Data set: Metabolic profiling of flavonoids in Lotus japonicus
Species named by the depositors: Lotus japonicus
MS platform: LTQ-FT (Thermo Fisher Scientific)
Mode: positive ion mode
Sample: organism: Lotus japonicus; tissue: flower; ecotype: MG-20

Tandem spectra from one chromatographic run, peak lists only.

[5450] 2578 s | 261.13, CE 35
mz:98.12 ab:10000 | mz:261.18 ab:7368 | mz:243.14 ab:3320 | mz:242.18 ab:2527 | mz:244.22 ab:1486 | mz:225.06 ab:1113
mz:99.13 ab:862 | mz:124.12 ab:861 | mz:204.20 ab:824 | mz:218.93 ab:792 | mz:126.19 ab:721 | mz:240.58 ab:667
mz:139.91 ab:660 | mz:215.11 ab:646 | mz:221.03 ab:557 | mz:145.07 ab:553 | mz:144.05 ab:526 | mz:162.18 ab:491
mz:185.96 ab:432 | mz:100.10 ab:420 | mz:231.81 ab:415 | mz:214.28 ab:407

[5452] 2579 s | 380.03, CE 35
mz:311.93 ab:10000 | mz:310.94 ab:3782 | mz:310.00 ab:1873 | mz:312.91 ab:1321

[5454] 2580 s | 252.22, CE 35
mz:207.10 ab:10000 | mz:208.19 ab:1094 | mz:175.08 ab:378 | mz:195.11 ab:365 | mz:174.19 ab:296 | mz:173.10 ab:257
mz:235.23 ab:152 | mz:233.15 ab:149 | mz:211.19 ab:119 | mz:115.18 ab:113 | mz:177.23 ab:104

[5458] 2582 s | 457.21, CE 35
mz:209.07 ab:10000 | mz:438.93 ab:3789 | mz:191.15 ab:3323 | mz:421.05 ab:759 | mz:173.14 ab:512 | mz:135.22 ab:297
mz:249.02 ab:168 | mz:277.09 ab:150 | mz:377.10 ab:143 | mz:415.71 ab:121 | mz:395.21 ab:117 | mz:448.13 ab:111
mz:333.39 ab:107 | mz:152.89 ab:103

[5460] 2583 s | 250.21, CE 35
mz:173.02 ab:10000 | mz:114.95 ab:3240 | mz:174.08 ab:1160 | mz:117.05 ab:1057 | mz:175.02 ab:861 | mz:231.07 ab:546
mz:101.00 ab:534 | mz:115.99 ab:195 | mz:133.03 ab:111 | mz:232.17 ab:103

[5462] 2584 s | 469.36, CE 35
mz:325.16 ab:10000 | mz:235.30 ab:8857 | mz:451.09 ab:5405 | mz:387.63 ab:4641 | mz:450.17 ab:4094 | mz:453.17 ab:2712
mz:427.35 ab:2705 | mz:386.91 ab:2417 | mz:380.99 ab:2252 | mz:306.15 ab:2006 | mz:452.05 ab:1904 | mz:432.18 ab:1807
mz:448.00 ab:1564 | mz:296.98 ab:1493 | mz:425.32 ab:1488 | mz:305.26 ab:1448 | mz:423.21 ab:1401 | mz:458.55 ab:1183
mz:381.82 ab:1182 | mz:233.28 ab:1084 | mz:433.22 ab:1069 | mz:303.16 ab:1058

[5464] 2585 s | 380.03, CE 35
mz:311.98 ab:10000 | mz:311.01 ab:3882 | mz:310.03 ab:1666 | mz:312.98 ab:1225

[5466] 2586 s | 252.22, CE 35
mz:207.08 ab:10000 | mz:208.12 ab:892 | mz:175.13 ab:640 | mz:195.15 ab:342 | mz:235.20 ab:228 | mz:173.12 ab:199
mz:174.15 ab:181 | mz:117.12 ab:159 | mz:115.00 ab:152 | mz:233.19 ab:137 | mz:210.07 ab:103 | mz:115.92 ab:102

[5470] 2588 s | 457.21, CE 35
mz:209.05 ab:10000 | mz:438.95 ab:3384 | mz:191.12 ab:3281 | mz:421.05 ab:742 | mz:173.29 ab:648 | mz:135.06 ab:361
mz:248.91 ab:174 | mz:209.77 ab:138 | mz:133.18 ab:126

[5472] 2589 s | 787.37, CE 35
mz:769.08 ab:10000 | mz:521.17 ab:3804 | mz:538.97 ab:3384 | mz:751.24 ab:2339 | mz:503.12 ab:1559 | mz:593.33 ab:1431
mz:363.11 ab:1014 | mz:327.31 ab:933 | mz:750.61 ab:921 | mz:575.23 ab:826 | mz:345.31 ab:816 | mz:485.24 ab:643
mz:625.01 ab:485 | mz:379.16 ab:483 | mz:733.33 ab:448 | mz:611.05 ab:446 | mz:520.48 ab:353 | mz:724.98 ab:331
mz:627.25 ab:314 | mz:770.08 ab:285 | mz:715.12 ab:284 | mz:739.15 ab:283

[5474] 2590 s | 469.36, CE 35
mz:339.06 ab:10000 | mz:324.98 ab:4929 | mz:220.17 ab:4585 | mz:235.22 ab:4426 | mz:451.27 ab:2615 | mz:450.44 ab:2303
mz:453.10 ab:1942 | mz:338.40 ab:1378 | mz:452.29 ab:1364 | mz:402.36 ab:1328 | mz:459.48 ab:1316 | mz:387.52 ab:1183
mz:395.29 ab:1096 | mz:432.77 ab:1085 | mz:427.07 ab:948 | mz:423.53 ab:927 | mz:425.16 ab:848 | mz:306.17 ab:829
mz:419.21 ab:825 | mz:422.11 ab:815 | mz:460.13 ab:815 | mz:413.03 ab:808

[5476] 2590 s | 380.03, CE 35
mz:311.93 ab:10000 | mz:310.93 ab:4380 | mz:309.95 ab:1930 | mz:312.99 ab:1214
